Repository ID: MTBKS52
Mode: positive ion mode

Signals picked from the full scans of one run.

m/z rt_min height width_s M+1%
336.269 11.51 3.0e1 6 -
507.271 11.51 2.9e1 4 -
566.212 11.51 9.1e0 7 -
117.961 11.51 7.1e0 6 -
184.983 11.52 3.0e1 4 -
558.179 11.52 1.9e1 4 -
650.244 11.52 7.6e0 5 -
101.068 11.52 6.4e0 10 -
452.251 11.53 3.5e1 4 -
597.306 11.53 3.3e1 10 -
617.246 11.53 1.3e1 4 -
113.017 11.53 2.0e1 20 -
982.566 11.54 1.0e1 5 -
101.080 11.54 1.0e1 5 -
412.220 11.56 1.9e1 5 -
100.010 11.56 7.1e0 5 -
632.191 11.57 1.6e1 3 -
634.220 11.57 8.1e0 7 -
505.254 11.58 2.7e1 7 -
182.973 11.58 2.4e1 5 -
142.992 11.58 9.8e0 5 -
570.256 11.58 8.0e0 5 -
453.247 11.59 1.2e1 10 -
537.301 11.60 3.4e1 5 -
112.519 11.60 1.8e1 5 -
130.004 11.60 5.5e0 4 -
241.887 11.61 2.2e1 13 -
226.928 11.61 5.1e0 5 -
288.628 11.62 1.8e1 5 -
565.208 11.62 6.1e0 3 -
580.292 11.63 2.1e1 10 -
558.184 11.63 1.6e1 6 -
560.184 11.64 1.8e1 6 -
568.236 11.64 1.7e1 4 -
281.089 11.64 6.9e0 4 -
335.167 11.64 1.6e1 3 -
143.960 11.65 2.6e1 14 -
108.966 11.65 6.1e0 4 -
309.203 11.66 8.5e0 6 -
140.994 11.67 2.6e1 8 -
